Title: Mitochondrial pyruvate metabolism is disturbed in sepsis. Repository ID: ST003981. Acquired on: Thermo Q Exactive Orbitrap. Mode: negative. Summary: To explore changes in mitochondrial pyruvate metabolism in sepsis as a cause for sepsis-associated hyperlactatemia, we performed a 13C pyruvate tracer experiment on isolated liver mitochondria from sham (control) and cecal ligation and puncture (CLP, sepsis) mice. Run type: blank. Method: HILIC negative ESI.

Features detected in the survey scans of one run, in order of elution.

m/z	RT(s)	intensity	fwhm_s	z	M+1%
315.227	1633	7.8e5	20	-	-
181.123	1633	4.7e5	131	-	-
447.133	1633	4.5e5	10	-	-
131.071	1633	3.6e5	6	-	-
266.139	1633	3.3e5	31	-	-
227.212	1634	1.0e6	11	-	-
597.521	1634	3.9e5	13	-	-
274.165	1634	3.6e5	16	-	-
329.243	1634	2.9e6	13	1	19
435.285	1634	2.1e6	17	-	-
252.155	1634	6.0e5	13	-	-
347.232	1634	3.9e5	10	-	-
136.077	1634	3.9e5	84	-	-
114.020	1634	3.7e5	5	-	-
102.028	1634	3.4e5	13	-	-
278.211	1635	5.5e5	19	-	-
364.258	1635	4.2e5	9	-	-
330.182	1635	1.0e6	15	-	-
290.175	1635	5.1e5	15	-	-
332.180	1635	3.7e5	13	-	-
525.391	1636	8.1e5	9	-	-
557.490	1636	7.7e5	7	-	-
325.157	1636	4.9e5	11	-	-
283.201	1636	4.3e5	16	-	-
270.134	1636	3.8e5	23	-	-
181.051	1636	3.4e5	42	-	-
570.485	1636	9.4e5	11	-	-
394.181	1636	5.4e5	11	-	-
267.207	1636	4.7e5	14	-	-
396.238	1636	3.6e5	49	-	-
579.472	1636	3.6e5	5	-	-
312.178	1637	3.9e6	12	1	16
326.163	1637	6.1e5	12	-	-
194.082	1637	5.5e5	29	-	-
658.581	1637	4.1e5	11	-	-
378.227	1637	4.0e5	18	-	-
329.214	1637	3.8e5	21	-	-
389.300	1637	3.5e5	6	-	-
86.061	1637	3.3e5	9	-	-
126.129	1638	2.8e6	12	-	-
501.390	1638	6.4e5	13	-	-
436.289	1638	5.5e5	16	-	-
499.375	1638	3.7e5	7	-	-
270.206	1638	6.8e6	25	-	-
299.233	1638	2.0e6	21	1	19
513.391	1638	1.3e6	14	-	-
394.270	1638	1.2e6	22	-	-
234.149	1638	7.9e5	18	-	-
511.375	1638	6.7e5	17	-	-
100.040	1638	3.6e5	34	-	-
340.247	1638	3.3e5	10	-	-
415.372	1638	3.2e5	3	-	-
330.227	1639	4.2e6	25	1	19
252.160	1639	1.9e6	28	-	-
609.521	1639	8.9e5	14	1	37
306.183	1639	6.7e5	21	-	-
373.261	1639	5.8e5	17	-	-
165.056	1639	4.4e5	108	-	-
562.451	1639	4.3e5	9	-	-
194.118	1639	3.9e5	48	-	-
123.009	1639	3.7e5	47	-	-
225.168	1639	3.3e5	11	-	-
397.306	1639	1.8e6	26	-	-
337.284	1639	1.8e6	22	1	21
369.238	1640	1.7e6	49	1	21
265.191	1640	3.3e5	14	-	-
387.248	1641	8.1e5	20	-	-
340.178	1641	4.9e5	12	-	-
203.056	1641	4.1e5	304	-	-
265.199	1641	3.2e5	7	-	-
271.210	1642	1.1e6	25	-	-
251.176	1642	9.9e5	15	-	-
224.201	1642	7.8e5	11	-	-
194.155	1642	6.9e5	21	-	-
310.212	1642	4.3e5	10	-	-
514.394	1642	3.6e5	10	-	-
437.265	1642	3.5e5	16	-	-
259.081	1642	3.4e5	10	-	-
313.201	1643	5.0e5	15	-	-
200.093	1643	3.7e5	32	-	-
133.014	1643	3.4e5	36	-	-
248.165	1643	5.0e5	45	-	-
398.309	1643	4.7e5	26	-	-
256.118	1643	4.2e5	77	-	-
509.360	1644	6.9e5	33	-	-
322.237	1644	4.8e5	37	-	-
271.191	1644	4.8e5	11	-	-
494.396	1644	3.5e5	9	-	-
320.179	1646	5.1e5	31	-	-
253.180	1646	3.5e5	13	-	-
171.122	1646	3.4e5	13	-	-
318.182	1646	1.5e6	31	-	-
329.206	1646	1.4e6	15	-	-
362.279	1646	1.1e6	13	-	-
419.290	1646	1.0e6	41	1	28
294.217	1646	5.4e5	26	-	-
401.337	1646	4.1e5	21	-	-
444.307	1646	3.7e5	12	-	-
377.207	1646	3.4e5	7	-	-
410.253	1647	5.9e5	100	-	-
401.264	1647	4.4e5	16	-	-
352.156	1647	4.0e5	32	-	-
313.248	1647	1.3e6	15	-	-
237.116	1648	7.9e5	12	-	-
167.071	1648	7.0e5	21	-	-
278.183	1648	4.3e5	10	-	-
507.344	1648	4.3e5	17	-	-
433.270	1648	3.9e5	89	-	-
316.167	1649	1.1e6	18	-	-
325.248	1649	6.3e5	48	-	-
172.142	1650	3.4e5	14	-	-
197.118	1650	6.1e5	31	-	-
354.282	1650	3.6e5	10	-	-
277.180	1651	2.1e6	13	-	-
254.212	1651	1.6e6	15	-	-
332.269	1651	9.2e5	17	-	-
451.280	1651	6.5e5	28	-	-
373.269	1651	5.3e5	44	-	-
253.092	1651	4.1e5	16	-	-
199.061	1651	3.6e5	15	-	-
417.274	1651	3.5e5	19	-	-
217.071	1651	3.3e5	6	-	-
331.237	1651	6.4e5	15	-	-
283.190	1651	6.2e5	13	-	-
233.154	1651	4.5e5	12	-	-
334.201	1651	4.0e5	85	-	-
361.248	1651	3.7e5	11	-	-
449.265	1651	3.6e5	22	-	-
292.154	1651	3.3e5	15	-	-
405.275	1651	3.3e5	3	-	-
393.347	1652	7.4e6	48	1	22
453.369	1652	7.3e6	31	1	28
287.222	1652	1.2e6	17	-	-
429.324	1652	1.0e6	26	-	-
260.149	1653	3.8e5	164	-	-
297.189	1653	6.5e5	27	-	-
455.312	1654	4.8e5	28	-	-
243.196	1654	3.8e5	13	-	-
335.232	1654	3.3e5	15	-	-
309.253	1655	5.2e6	14	1	18
348.216	1655	1.7e6	16	1	21
362.243	1655	4.8e5	15	-	-
495.307	1655	3.6e5	10	-	-
431.321	1655	3.4e5	10	-	-
381.274	1655	7.1e6	12	1	21
250.144	1655	4.4e6	15	1	14
345.229	1655	3.2e6	14	1	20
536.407	1655	5.0e5	14	-	-
380.243	1655	4.8e5	65	-	-
372.249	1655	4.3e5	13	-	-
209.067	1655	4.1e5	14	-	-
114.020	1655	3.5e5	20	-	-
241.071	1655	3.4e5	7	-	-
110.025	1655	3.3e5	5	-	-
193.123	1656	2.7e6	15	-	-
294.206	1656	1.9e6	19	1	19
206.155	1656	6.2e5	20	-	-
102.028	1656	3.4e5	33	-	-
321.253	1657	8.0e5	18	-	-
102.056	1657	3.4e5	47	-	-
293.186	1657	3.3e5	14	-	-
437.265	1657	4.1e5	6	-	-
401.256	1657	3.5e5	6	-	-
293.222	1657	3.5e5	11	-	-
229.180	1657	3.4e5	6	-	-
397.269	1658	9.3e5	71	-	-
371.281	1658	5.2e5	16	-	-
284.213	1658	5.0e5	4	-	-
265.180	1658	3.5e5	15	-	-
277.191	1659	4.0e5	14	-	-
316.248	1659	1.2e6	15	-	-
395.262	1659	4.6e5	15	-	-
353.198	1659	3.7e5	11	-	-
223.133	1659	3.6e5	11	-	-
565.423	1660	5.9e5	12	-	-
609.521	1660	4.3e5	10	-	-
270.134	1660	3.8e5	14	-	-
684.345	1660	3.2e5	9	-	-
437.338	1661	1.5e6	28	1	26
592.470	1661	7.3e5	10	-	-
302.232	1661	3.5e5	15	-	-
307.201	1662	4.3e5	14	-	-
636.568	1662	4.2e5	11	-	-
332.185	1662	3.6e5	19	-	-
327.308	1662	1.0e7	16	1	10
614.482	1662	4.3e5	13	-	-
242.212	1662	3.8e5	9	-	-
256.191	1663	5.2e5	43	-	-
394.259	1663	2.0e6	17	-	-
408.308	1663	1.3e6	15	-	-
364.208	1663	1.3e6	14	-	-
421.269	1663	6.8e5	26	-	-
357.310	1663	5.9e5	33	-	-
282.198	1663	4.4e5	24	-	-
579.511	1663	3.8e5	5	-	-
272.222	1664	1.5e6	29	-	-
338.232	1665	4.8e6	14	1	18
422.293	1665	4.5e5	14	-	-
312.217	1665	9.0e6	19	1	19
310.212	1665	3.8e5	10	-	-
413.337	1665	3.3e5	10	-	-
172.134	1666	1.4e6	16	-	-
345.237	1666	4.2e5	15	-	-
658.581	1666	3.8e5	9	-	-
338.251	1666	3.6e5	11	-	-
248.201	1666	3.6e5	23	-	-
401.301	1666	3.4e5	16	-	-
252.196	1667	2.9e6	17	-	-
436.309	1667	4.1e5	13	-	-
256.166	1667	3.4e5	13	-	-
277.143	1668	8.4e5	17	-	-
532.376	1668	4.7e5	13	-	-
255.171	1668	3.5e5	7	-	-
294.217	1669	7.1e5	15	-	-
356.261	1669	5.0e5	45	-	-
482.396	1669	4.5e5	16	-	-
253.200	1669	4.2e5	14	-	-
409.342	1670	7.3e6	13	1	26
337.248	1670	1.7e6	22	-	-
256.227	1670	9.8e5	25	-	-
288.217	1670	6.5e5	17	-	-
192.139	1670	2.1e6	20	-	-
367.295	1670	3.7e5	17	-	-
255.159	1671	7.2e5	13	-	-
274.144	1672	4.2e5	17	-	-
437.301	1673	9.6e5	59	-	-
366.263	1673	4.5e5	14	-	-
395.363	1673	6.2e5	20	-	-
408.238	1673	4.5e5	20	-	-
172.142	1673	4.3e5	15	-	-
295.238	1674	8.1e5	26	-	-
451.353	1674	4.0e5	18	-	-
445.199	1674	1.2e6	12	-	-
498.354	1674	7.3e5	14	-	-
335.232	1674	3.3e5	18	-	-
352.156	1674	3.2e5	16	-	-
213.074	1674	3.2e5	10	-	-
427.317	1675	8.9e5	34	-	-
401.328	1675	8.7e5	21	-	-
437.265	1675	3.4e5	10	-	-
103.040	1676	8.3e6	250	1	4
294.242	1676	1.4e6	13	-	-
385.305	1676	1.1e6	26	-	-
98.061	1676	3.3e5	37	-	-
266.139	1676	3.3e5	5	-	-
125.097	1676	9.3e5	30	-	-
336.216	1676	7.6e5	26	-	-
455.384	1676	4.8e5	20	-	-
315.170	1676	4.1e5	11	-	-
100.926	1676	3.4e5	9	-	-
335.269	1677	9.4e5	30	-	-
382.258	1677	8.6e5	28	-	-
417.274	1677	4.1e5	50	-	-
281.142	1678	3.9e5	10	-	-
209.166	1678	3.3e5	12	-	-
171.139	1678	3.6e6	19	-	-
308.222	1678	2.5e6	16	1	18
283.238	1678	2.5e6	16	1	19
213.197	1678	1.0e6	17	-	-
401.279	1678	4.9e5	19	-	-
211.181	1678	4.1e5	15	-	-
286.201	1678	4.0e5	26	-	-
356.279	1678	3.3e5	6	-	-
375.277	1679	6.5e6	18	1	20
343.258	1679	3.6e6	16	-	-
336.193	1679	4.8e5	15	-	-
319.214	1679	4.5e5	11	-	-
413.337	1679	3.9e5	20	-	-
428.312	1680	6.3e5	21	-	-
323.232	1680	2.9e6	14	1	19
427.353	1680	5.6e5	24	-	-
483.307	1680	4.7e5	19	-	-
396.274	1681	1.7e6	28	1	29
229.180	1681	4.4e5	13	-	-
359.209	1681	3.3e5	7	-	-
413.301	1682	2.1e6	87	1	26
407.254	1682	3.6e5	28	-	-
344.261	1682	8.1e5	14	-	-
313.237	1682	4.8e5	22	-	-
213.074	1682	3.9e5	81	-	-
200.093	1682	3.3e5	32	-	-
353.279	1683	1.8e6	29	1	24
360.237	1683	1.3e6	23	-	-
479.312	1683	1.1e6	46	-	-
369.311	1683	4.0e5	14	-	-
384.257	1683	3.8e5	14	-	-
244.191	1683	3.6e5	9	-	-
364.211	1683	3.6e5	21	-	-
357.237	1684	3.3e6	15	1	19
339.300	1684	3.0e6	25	1	22
320.221	1684	1.7e6	37	-	-
263.212	1684	1.5e6	14	1	19
383.326	1684	7.6e5	14	-	-
389.256	1684	4.7e5	57	-	-
315.264	1684	4.4e5	24	-	-
286.209	1684	3.7e5	9	-	-
114.020	1684	3.3e5	13	-	-
383.290	1684	6.2e5	34	-	-
194.155	1684	4.8e5	24	-	-
325.212	1685	1.3e6	15	-	-
469.364	1685	3.2e5	27	-	-
249.149	1685	2.3e6	12	1	15
262.180	1685	1.2e6	19	-	-
359.253	1685	1.2e6	22	-	-
391.259	1685	4.2e5	37	-	-
321.225	1685	4.1e5	30	-	-
319.195	1685	3.8e5	11	-	-
281.222	1686	9.3e6	14	1	16
341.243	1686	6.9e6	14	1	21
463.148	1686	4.2e5	10	-	-
212.070	1686	3.9e5	16	-	-
130.087	1686	3.3e5	34	-	-
309.206	1687	2.2e6	13	1	19
285.206	1687	1.9e6	12	-	-
317.198	1687	1.2e6	13	-	-
385.233	1687	5.3e5	17	-	-
328.211	1688	2.1e6	16	1	19
346.249	1688	5.2e5	24	-	-
145.014	1688	3.7e5	234	-	-
509.360	1688	9.6e5	16	-	-
335.209	1688	6.2e5	15	-	-
248.165	1689	1.1e7	14	-	-
343.230	1689	3.4e6	14	1	11
246.113	1689	8.1e5	15	-	-
412.317	1689	6.3e5	17	-	-
400.269	1689	5.5e5	29	-	-
102.056	1689	3.6e5	7	-	-
139.076	1689	3.5e6	13	-	-
183.139	1689	1.2e6	40	-	-
268.227	1689	8.0e5	22	-	-
123.009	1689	3.9e5	43	-	-
114.934	1690	3.4e5	50	-	-
328.248	1690	2.6e6	28	-	-
398.254	1690	5.0e5	49	-	-
299.233	1691	5.1e6	16	1	18
318.182	1691	3.5e6	16	1	18
249.168	1691	1.9e6	14	-	-
384.237	1691	9.7e5	29	-	-
359.082	1691	6.3e5	48	-	-
456.307	1691	5.4e5	12	-	-
256.191	1691	3.7e5	20	-	-
259.081	1691	3.3e5	21	-	-
352.156	1691	3.3e5	5	-	-
330.227	1692	3.4e6	18	1	19
284.214	1692	6.5e5	16	-	-
369.246	1692	4.5e5	15	-	-
100.926	1692	3.9e5	15	-	-
265.180	1692	3.4e5	10	-	-
209.166	1692	3.3e5	15	-	-
141.092	1692	1.2e7	22	1	10
386.253	1692	6.5e5	23	-	-
388.268	1692	4.1e5	4	-	-
401.301	1692	3.7e5	17	-	-
315.227	1692	3.6e5	14	-	-
199.061	1692	3.6e5	6	-	-
323.269	1692	3.3e5	9	-	-
409.306	1693	8.6e6	11	1	23
285.225	1693	7.2e6	18	1	8
321.201	1693	7.6e5	19	-	-
414.369	1693	6.5e5	15	-	-
370.222	1693	5.3e5	17	-	-
329.251	1693	5.1e5	29	-	-
405.259	1693	5.0e5	38	-	-
372.274	1693	4.5e5	6	-	-
437.338	1693	3.9e5	13	-	-
264.160	1693	3.8e5	25	-	-
368.242	1694	1.7e6	72	-	-
126.092	1694	6.0e5	20	-	-
396.293	1694	4.6e5	42	-	-
212.080	1694	3.3e5	28	-	-
345.245	1694	5.3e6	19	-	-
320.198	1694	4.9e6	18	-	-
395.254	1694	3.5e5	20	-	-
310.237	1695	2.2e6	13	1	23
427.280	1695	2.0e6	19	1	27
322.195	1695	1.5e6	18	1	30
511.375	1695	1.0e6	16	-	-
422.301	1695	5.4e5	17	-	-
328.222	1695	4.4e5	18	-	-
425.264	1695	3.5e5	63	-	-
252.160	1696	2.4e6	15	1	15
316.211	1696	4.7e5	25	-	-
413.264	1696	3.8e5	19	-	-
326.196	1696	3.3e5	7	-	-
279.207	1696	2.1e6	15	1	17
296.222	1697	9.0e5	32	-	-
510.464	1697	4.3e5	11	-	-
255.196	1697	3.5e5	8	-	-
403.236	1697	4.3e5	21	-	-
277.143	1697	3.8e5	14	-	-
219.050	1697	3.4e5	10	-	-
100.040	1698	3.7e5	160	-	-
313.077	1700	2.2e6	12	-	-
251.152	1700	7.2e5	14	-	-
264.196	1700	2.6e6	17	1	16
463.317	1700	1.3e6	18	1	29
469.328	1700	8.3e5	14	-	-
314.077	1700	4.2e5	10	-	-
419.104	1701	9.8e5	45	-	-
315.074	1701	3.4e5	10	-	-
